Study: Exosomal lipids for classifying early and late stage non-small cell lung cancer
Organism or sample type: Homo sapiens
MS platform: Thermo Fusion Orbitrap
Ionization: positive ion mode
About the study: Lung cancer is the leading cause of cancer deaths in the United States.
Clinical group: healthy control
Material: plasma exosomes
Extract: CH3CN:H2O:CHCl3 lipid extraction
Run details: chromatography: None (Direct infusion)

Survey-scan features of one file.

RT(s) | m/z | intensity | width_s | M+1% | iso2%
402 | 1214.921 | 3.7e4 | 38 | - | -
402 | 185.117 | 3.6e4 | 119 | - | -
402 | 381.298 | 3.5e4 | 38 | - | -
402 | 902.729 | 3.4e4 | 27 | - | -
402 | 651.866 | 3.4e4 | 81 | - | -
402 | 744.852 | 3.3e4 | 38 | - | -
407 | 499.905 | 4.4e4 | 151 | - | -
407 | 669.180 | 4.3e4 | 253 | - | -
407 | 736.857 | 3.9e4 | 54 | - | -
412 | 561.331 | 3.4e4 | 86 | - | -
418 | 1214.844 | 5.9e4 | 54 | - | -
429 | 431.917 | 5.1e4 | 296 | - | -
429 | 731.606 | 4.2e4 | 194 | - | -
429 | 258.170 | 3.5e4 | 102 | - | -
434 | 359.204 | 4.7e4 | 183 | - | -
434 | 384.223 | 4.1e4 | 129 | - | -
434 | 220.935 | 3.5e4 | 167 | - | -
434 | 860.770 | 3.2e4 | 140 | - | -
434 | 356.069 | 3.1e4 | 43 | - | -
434 | 831.805 | 3.0e4 | 43 | - | -
439 | 338.342 | 1.0e7 | 102 | - | -
439 | 879.741 | 3.5e5 | 108 | - | -
439 | 1214.978 | 5.5e4 | 32 | - | -
439 | 692.406 | 4.9e4 | 232 | - | -
439 | 652.412 | 4.3e4 | 151 | - | -
439 | 692.480 | 4.3e4 | 205 | - | -
439 | 328.357 | 3.8e4 | 92 | - | -
439 | 223.096 | 3.8e4 | 81 | - | -
439 | 281.175 | 3.6e4 | 43 | - | -
439 | 696.526 | 3.4e4 | 43 | - | -
439 | 295.190 | 3.4e4 | 70 | - | -
439 | 313.201 | 3.2e4 | 113 | - | -
439 | 692.634 | 3.0e4 | 119 | - | -
439 | 284.295 | 3.0e4 | 27 | - | -
445 | 167.070 | 9.0e4 | 81 | - | -
445 | 181.122 | 4.2e4 | 32 | - | -
445 | 386.327 | 3.8e4 | 167 | - | -
445 | 237.185 | 3.6e4 | 48 | - | -
445 | 329.243 | 3.1e4 | 38 | - | -
445 | 211.133 | 3.0e4 | 22 | - | -
445 | 540.535 | 2.8e4 | 38 | - | -
450 | 703.867 | 5.1e4 | 189 | - | -
450 | 447.904 | 4.0e4 | 280 | - | -
450 | 278.211 | 3.8e4 | 102 | - | -
450 | 845.742 | 3.7e4 | 108 | - | -
450 | 651.866 | 3.6e4 | 151 | - | -
450 | 785.653 | 3.2e4 | 75 | - | -
450 | 512.504 | 3.2e4 | 70 | - | -
456 | 810.601 | 5.8e5 | 232 | - | -
456 | 173.449 | 6.0e4 | 48 | - | -
456 | 1196.825 | 4.3e4 | 243 | - | -
456 | 211.096 | 3.8e4 | 124 | - | -
456 | 518.317 | 3.5e4 | 92 | - | -
456 | 204.093 | 3.2e4 | 108 | - | -
456 | 562.343 | 3.1e4 | 38 | - | -
461 | 200.237 | 3.0e4 | 75 | - | -
472 | 515.891 | 3.7e4 | 151 | - | -
472 | 601.193 | 3.5e4 | 178 | - | -
477 | 668.870 | 6.4e4 | 243 | - | -
477 | 719.854 | 3.3e4 | 81 | - | -
477 | 663.855 | 3.2e4 | 43 | - | -
477 | 682.806 | 3.2e4 | 65 | - | -
483 | 528.912 | 4.4e4 | 189 | - | -
488 | 614.819 | 4.1e4 | 119 | - | -
493 | 697.849 | 4.8e4 | 135 | - | -
493 | 896.797 | 3.8e4 | 92 | - | -
493 | 546.831 | 3.4e4 | 70 | - | -
493 | 404.914 | 3.0e4 | 49 | - | -
504 | 1214.518 | 6.6e4 | 32 | - | -
504 | 499.905 | 4.9e4 | 113 | - | -
504 | 494.829 | 3.1e4 | 129 | - | -
510 | 482.855 | 3.7e4 | 70 | - | -
510 | 478.844 | 2.9e4 | 38 | - | -
510 | 497.343 | 2.7e4 | 43 | - | -
510 | 533.205 | 2.6e4 | 54 | - | -
515 | 736.857 | 3.7e4 | 59 | - | -
515 | 582.465 | 3.5e4 | 32 | - | -
515 | 485.290 | 3.2e4 | 70 | - | -
515 | 987.930 | 2.9e4 | 54 | - | -
515 | 356.069 | 2.9e4 | 65 | - | -
515 | 538.431 | 2.8e4 | 38 | - | -
515 | 895.715 | 2.7e4 | 59 | - | -
526 | 384.223 | 3.9e4 | 75 | - | -
531 | 207.138 | 3.8e4 | 172 | - | -
536 | 664.887 | 4.1e4 | 210 | - | -
536 | 777.123 | 3.3e4 | 92 | - | -
553 | 338.342 | 7.8e6 | 27 | - | -
569 | 340.348 | 3.3e5 | 129 | - | -
574 | 338.342 | 1.3e7 | 48 | - | -
574 | 877.805 | 6.9e5 | 108 | - | -
574 | 786.601 | 6.3e5 | 199 | - | -
574 | 538.539 | 4.3e4 | 135 | - | -
574 | 228.232 | 3.9e4 | 54 | - | -
574 | 476.395 | 3.7e4 | 135 | - | -
574 | 1217.076 | 3.5e4 | 22 | - | -
574 | 612.181 | 3.3e4 | 43 | - | -
580 | 1002.795 | 3.3e4 | 113 | - | -
580 | 297.170 | 3.2e4 | 70 | - | -
585 | 879.741 | 4.0e5 | 97 | - | -
585 | 907.772 | 8.9e4 | 243 | - | -
